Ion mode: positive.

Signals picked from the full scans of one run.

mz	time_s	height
113.966	16	5.3e1
158.965	27	6.5e1
130.969	27	3.7e1
413.893	42	7.5e1
110.004	42	7.2e2
223.992	42	2.7e2
213.919	42	2.0e2
200.977	42	1.6e2
640.890	42	8.0e1
231.927	42	7.3e1
671.843	42	7.1e1
255.946	42	6.6e1
184.963	42	6.2e1
444.840	42	5.8e1
415.883	42	5.0e1
672.833	42	4.8e1
112.009	43	2.3e2
254.946	43	2.0e2
182.964	43	1.7e2
128.021	43	1.1e2
151.037	43	9.2e1
112.970	43	9.2e1
224.995	43	8.9e1
669.838	43	8.1e1
382.935	43	6.4e1
244.876	43	5.1e1
140.963	43	3.1e2
111.012	43	2.1e2
114.990	43	8.6e1
214.920	43	5.9e1
100.025	44	4.4e1
442.801	46	2.3e2
694.691	46	1.3e2
946.575	46	1.1e2
1116.496	46	9.3e1
864.600	46	8.7e1
190.915	46	8.6e1
1200.453	46	8.1e1
1115.493	46	6.1e1
1041.523	46	4.4e1
526.762	47	3.2e2
626.700	47	2.2e2
274.878	47	2.1e2
528.760	47	1.5e2
880.585	47	1.4e2
862.609	47	1.3e2
1046.516	47	1.2e2
778.649	47	1.1e2
444.800	47	8.9e1
376.814	47	7.4e1
780.644	47	7.4e1
1038.524	47	6.6e1
1208.440	47	5.8e1
1198.463	47	5.3e1
1165.469	47	5.2e1
922.560	47	4.3e1
290.849	47	2.9e3
206.883	47	1.7e3
542.735	47	1.4e3
292.850	47	9.5e2
458.774	47	9.4e2
122.924	47	9.0e2
208.888	47	5.2e2
460.774	47	4.9e2
710.663	47	2.1e2
374.816	47	2.0e2
632.661	47	1.9e2
546.734	47	1.8e2
794.623	47	1.8e2
878.588	47	1.7e2
718.617	47	1.4e2
962.540	47	1.4e2
291.857	47	1.3e2
294.852	47	1.3e2
610.723	47	1.2e2
1132.467	47	1.1e2
207.896	47	8.7e1
1047.502	47	7.9e1
696.683	47	7.4e1
1118.490	47	5.8e1
1120.472	47	5.6e1
798.618	47	4.9e1
1125.478	47	4.6e1
1250.440	47	4.4e1
1258.403	47	4.1e1
124.926	48	1.8e2
796.622	48	1.8e2
1006.523	48	6.2e1
1251.423	48	4.6e1
208.975	49	9.0e2
185.036	49	3.1e2
212.851	49	2.5e2
184.077	50	9.9e1
133.064	50	6.3e1
305.141	50	4.8e1
258.112	51	6.0e1
310.821	51	5.6e1
148.061	51	4.3e2
130.051	51	3.1e2
102.057	51	8.6e1
147.078	52	2.1e2
104.072	52	5.2e1
177.065	52	4.1e1
219.029	52	1.0e2
215.021	52	6.3e1
455.122	53	2.2e2
138.055	54	2.1e2
293.067	55	4.2e2
489.198	56	1.1e2
543.137	56	6.1e2
382.086	56	5.8e2
383.085	56	4.7e2
335.068	56	3.3e2
365.110	56	2.6e2
127.040	56	2.5e2
145.052	56	1.7e2
738.153	56	1.5e2
361.137	56	7.7e1
885.255	56	6.1e1
900.215	56	5.6e1
527.168	56	5.0e1
109.031	56	4.9e1
325.112	57	3.9e2
276.123	57	3.4e2
541.144	57	9.1e1
123.058	57	8.9e1
712.204	57	8.7e1
707.216	57	7.0e1
1066.324	57	5.6e1
261.040	57	4.5e1
723.202	57	3.0e2
739.166	57	9.7e1
484.120	57	9.0e1
558.088	57	5.9e1
397.050	57	3.8e1
514.133	58	4.6e1
396.043	58	6.5e1
517.014	59	6.1e1
859.131	59	4.2e1
118.089	61	5.3e1
148.065	61	4.1e1
141.959	72	3.9e1
118.089	77	9.7e1
484.118	78	6.2e1
348.073	78	5.1e2
277.039	78	7.9e1
150.060	85	1.0e2
133.035	85	5.7e1
462.992	88	4.0e1
169.015	89	1.2e2
242.996	89	8.5e1
449.982	89	4.1e1
113.027	89	3.9e1
143.036	89	3.9e1
129.022	89	1.0e2
440.984	89	4.1e1
393.987	90	1.4e2
139.005	90	1.2e2
438.984	90	1.2e2
129.019	90	1.4e2
157.017	90	4.5e1
165.057	102	1.3e2
158.965	102	5.0e1
123.046	103	1.3e2
141.962	106	6.5e1
322.086	108	8.6e1
322.091	109	1.1e2
332.138	110	1.2e2
113.036	110	5.5e1
182.082	112	3.5e2
613.162	112	7.4e1
165.057	113	2.7e2
307.083	113	1.7e2
136.077	113	1.4e2
484.122	113	5.8e1
308.088	113	4.8e1
101.025	113	9.8e1
348.077	117	1.5e2
132.103	118	2.3e2
268.104	118	9.2e2
269.115	119	1.9e2
136.064	119	1.7e2
158.964	120	5.4e1
130.970	121	4.1e1
132.102	123	3.9e2
152.060	123	8.3e1
113.965	126	3.9e1
130.969	131	4.8e1
130.971	148	4.7e1
141.962	152	4.4e1
120.080	153	4.2e2
167.094	153	8.3e1
220.122	162	1.9e2
130.967	164	4.1e1
219.137	164	5.8e1
203.139	171	4.2e1
448.199	188	1.5e2
188.072	192	3.5e2
205.099	192	1.3e2
130.969	195	4.8e1
